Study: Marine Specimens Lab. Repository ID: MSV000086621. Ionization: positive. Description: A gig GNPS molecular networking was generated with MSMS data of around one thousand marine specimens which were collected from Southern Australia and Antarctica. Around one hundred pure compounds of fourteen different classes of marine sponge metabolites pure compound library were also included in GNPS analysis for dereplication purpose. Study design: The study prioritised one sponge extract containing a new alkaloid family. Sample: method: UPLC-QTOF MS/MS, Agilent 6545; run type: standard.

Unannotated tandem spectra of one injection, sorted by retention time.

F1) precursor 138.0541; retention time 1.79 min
138.0516 100
105.9634 78
111.2519 7

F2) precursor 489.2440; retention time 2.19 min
259.1289 100
345.1680 58
260.1306 19
346.1661 15
139.0333 14
211.0946 10
203.1027 10
301.1433 10
257.1096 7
489.2441 7
173.1348 6
194.1215 6
185.1285 5
219.1463 5
173.0922 5
389.1818 5
303.1536 5
258.1221 5
165.0551 4
253.0925 4
373.1971 4
220.1247 4
149.1331 4
199.1059 4
157.1018 4
471.2354 4
228.0646 3
202.1339 3

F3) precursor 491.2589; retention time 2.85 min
261.1430 100
175.1431 73
173.1290 54
262.1488 40
211.0914 39
147.1104 35
193.0787 33
491.2555 30
347.1833 27
187.1448 25
139.0318 24
287.1590 22
199.1418 21
161.1283 21
203.1430 20
263.1637 18
170.1075 18
131.0835 17
151.1042 17
217.1467 16
123.0386 15
146.1005 15
259.1134 15
135.1165 15
176.1518 14
110.0334 14
219.1341 13
134.1077 13
123.1105 12
457.2519 12
174.1315 12
147.0741 12
143.0800 12
201.1207 12
125.0901 12
360.1851 12

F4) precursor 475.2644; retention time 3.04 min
245.1468 100
203.1388 42
211.0900 37
145.1001 33
331.1877 25
131.0825 22
133.0982 21
212.0955 20
159.1155 20
171.1124 16
147.1176 16
175.1452 16
119.0841 14
123.0412 14
151.1093 13
161.0933 12
213.0917 12
305.1643 11
246.1483 11
287.1573 9
375.2041 9
202.1154 9
179.1041 9
193.0770 9
168.0884 8
220.1720 8
105.0672 8
163.1169 8
176.1463 8
161.1372 7
111.0835 7
106.0714 6
256.1301 6
318.2025 6
202.1619 6
185.1276 6

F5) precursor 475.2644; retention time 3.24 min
245.0963 100
185.0754 49
159.0610 44
175.0924 29
135.0626 26
119.0347 22
187.0876 21
217.0935 18
211.0386 17
133.0478 17
171.0618 16
331.1312 15
138.9851 14
211.0987 14
194.0397 13
246.0946 12
106.0203 11
247.1197 11
122.9907 11
173.0756 11
155.0377 11
145.0471 10
176.0548 10
121.0493 9
189.0764 9
193.0324 8
189.1030 7
201.0743 7
193.1105 7
157.0414 7
332.1541 7
106.9940 6
162.0811 6
150.0780 5
161.0403 5
475.2699 4

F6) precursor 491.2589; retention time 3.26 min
287.1069 100
133.0466 55
288.1048 37
119.0379 29
122.9909 28
317.1216 24
203.0877 23
164.0246 23
387.1600 23
121.0126 22
303.0984 22
245.0917 21
244.0794 21
213.0495 19
171.0111 17
194.0287 17
211.0423 17
244.0990 16
216.0558 16
135.0342 14
127.0225 14
137.0530 14
122.0482 13
123.0255 13
138.9869 12
170.0521 12
261.0757 12
229.1014 12
259.1062 11
111.0255 11
263.0233 11
217.0953 10
301.1205 10
197.9651 10
147.0220 10
175.0561 10

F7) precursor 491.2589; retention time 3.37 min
133.0477 100
287.1044 97
119.0343 86
189.1106 80
171.0589 61
173.0407 59
288.1112 58
175.0583 56
187.0931 55
203.0889 54
189.0747 50
145.0463 50
122.9884 50
131.0332 48
177.1030 47
159.0586 47
161.0863 43
195.0372 39
120.0022 38
175.0982 37
133.0085 34
193.0210 33
121.0499 32
111.0348 30
151.0574 30
109.0575 29
118.9923 28
221.0667 28
138.9842 28
211.0367 28
188.0980 25
303.1097 25
289.0834 24
122.0557 24
176.0724 24
204.0882 23

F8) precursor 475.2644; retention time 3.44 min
211.0383 100
143.0304 27
137.0480 26
107.0364 25
109.0111 24
161.0410 22
109.0516 22
331.1341 19
170.0608 18
172.0754 18
148.0352 18
171.0602 18
135.0629 18
171.0732 18
119.0332 17
159.0663 17
264.2426 16
188.0550 14
145.0528 14
245.1009 13
213.0679 13
105.0189 13
232.0225 13
160.0687 12
162.0130 12
175.0930 12
163.0177 12
122.9915 12
121.0528 11
173.0787 11
189.1234 11
212.0355 11
156.0375 11
135.0274 11
131.0294 10
187.0928 10

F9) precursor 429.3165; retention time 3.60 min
170.0579 100
189.1046 79
121.0123 79
121.0540 55
131.0298 51
203.0917 47
185.0350 41
177.9554 28

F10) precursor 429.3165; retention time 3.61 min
123.0257 100
105.0189 84
282.0907 66
211.0467 64
175.0533 61
160.9979 59
291.0642 36
143.0416 36
292.9908 27
203.1016 13
250.9885 9
427.0457 9

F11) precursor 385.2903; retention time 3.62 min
105.0157 100
355.1733 87
152.0828 74
143.0295 50
171.8083 35
245.1283 31
237.1034 4

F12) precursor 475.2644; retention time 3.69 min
187.0958 100
171.0643 39
119.0365 39
133.0553 28
188.0993 24
145.0555 23
106.0289 21
185.0798 19
143.0338 19
122.9931 18
211.0392 18
170.0533 16
147.0618 15
162.0863 15
172.0765 14
105.0199 14
271.1148 14
157.0484 13
148.0704 13
204.0956 13
135.0317 13
109.0154 12
203.0800 12
212.0410 12
215.0822 12
175.0633 12
163.0880 12
230.0999 11
146.0488 11
161.0417 11
161.0767 11
107.0354 11
131.0344 11
192.0932 11
121.0509 11
214.1097 10

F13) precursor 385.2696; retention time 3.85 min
367.2069 100
114.9911 80
169.0515 73
108.9764 71
149.0843 64
238.1096 37
132.0490 34
133.0551 29
337.1599 26
137.9347 23
109.0549 18
368.2019 15
369.2116 14

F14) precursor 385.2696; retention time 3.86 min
367.2043 100
171.0600 81
158.9767 19
107.0346 17
161.0765 16
131.0355 15
368.2038 15
369.3310 15
368.4012 10

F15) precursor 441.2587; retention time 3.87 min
122.9903 100
138.9819 60
297.1245 37
299.1430 32
159.0677 17
301.1565 13
298.1295 11
188.1201 10
385.2166 9
178.0210 9
300.1463 9
355.1797 8
134.9950 8
195.0088 7
227.0813 7
229.0975 6
201.9899 6
123.9917 6
343.1844 5
109.9879 3

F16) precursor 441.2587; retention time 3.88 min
122.9911 100
138.9828 42
299.1413 40
297.1242 22
301.1510 21
187.0838 18
206.0799 17
227.0886 17
130.9884 16
226.0717 15
356.1657 13
151.0219 12
109.9827 12
139.9898 9
228.0628 8
184.0657 7
341.1564 7
133.0121 6
298.2716 5
230.1141 5
123.9894 5
201.9893 4
341.8751 4
298.1361 4

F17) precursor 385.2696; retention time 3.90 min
367.2087 100
368.2256 96
368.2062 73
145.0470 43
171.0622 37
121.0119 14

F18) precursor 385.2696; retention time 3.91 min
190.1089 100
368.2023 68
367.2035 64
370.2415 58
119.0344 35

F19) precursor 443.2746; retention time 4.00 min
425.2183 100
355.1725 62
107.0412 50
211.0404 49
426.2170 39
122.9947 31
356.1791 25
186.0802 24
165.0053 23
189.1122 20
412.1990 18
159.0608 16
119.0346 15
147.0611 15
133.0447 14
109.9817 13
165.0331 13
412.0851 12
237.0655 12
216.0570 11
167.0159 11
159.0754 8
411.2010 8
187.0885 4
216.9630 3

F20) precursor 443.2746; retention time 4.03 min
425.2225 100
190.1083 35
426.2276 24
299.1498 24
356.1714 23
167.0192 20
411.1921 15
329.0181 15
425.8292 12
168.0210 9
318.1928 8
161.8503 7
425.8045 4

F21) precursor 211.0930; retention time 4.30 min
115.0069 100
165.0493 87
154.0227 69
156.0379 63
132.0245 24
119.1545 15
119.0186 14
118.9810 5

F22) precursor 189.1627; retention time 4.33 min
105.0206 100
131.0335 63
133.0482 35
115.0047 25
129.0213 21
103.0050 19
106.0226 18
132.0405 17
116.0095 14
130.0226 13
143.0414 12
117.0238 11
104.0170 10
134.0541 8
174.8641 8
121.0464 6
145.0463 5

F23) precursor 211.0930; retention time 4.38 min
122.0413 100
153.0201 92
158.0527 75
102.0136 40
170.0000 34

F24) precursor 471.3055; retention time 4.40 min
122.9926 100
327.1780 54
138.9865 14
328.1791 13
255.1209 12
329.1850 9
372.2061 8
201.0662 8
139.9857 8
257.1294 7
239.1136 5
257.7618 5
193.0308 4
369.1970 4
211.0393 4
256.1274 4
311.1400 4

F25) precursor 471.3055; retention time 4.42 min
122.9914 100
327.1741 69
328.1805 35
138.9872 27
369.1979 20
240.1181 13
105.0180 13
162.0608 11
257.1296 11
109.9878 10
134.9911 9
124.0007 8
328.0962 4
329.1745 4
330.7742 3

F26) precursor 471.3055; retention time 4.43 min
327.1801 100
122.9921 64
123.9931 28
328.1871 17
138.9821 12
109.9791 10
241.1082 9
124.9778 6
146.9846 6
256.1229 6
255.1277 5
211.0504 5
327.8898 4
240.1297 4
209.0231 3

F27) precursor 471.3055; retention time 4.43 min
327.1777 100
122.9906 98
256.1220 21
138.9848 20
328.1847 18
133.0448 11
271.0899 10
257.1310 7
140.9854 7
258.1370 6
369.1940 6
255.1128 5
164.9969 5
123.9931 4
159.0598 4
356.1662 4
370.1954 3

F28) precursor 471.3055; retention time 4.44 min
327.1761 100
122.9905 80
328.1801 32
138.9873 21
239.9840 12
256.1225 11
117.0250 11
255.1161 8
121.0556 7
309.1609 7
146.0500 4
124.9694 4

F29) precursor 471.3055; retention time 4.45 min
327.1746 100
122.9901 67
328.1792 34
256.1248 27
138.9815 25
258.1344 16
123.9959 15
257.1263 12
134.9876 9
330.1921 8
157.0489 8
327.1128 7
255.1228 7
140.9862 6
139.9846 6
108.9279 5
329.8968 4
109.9883 4
241.0945 4
327.3578 3
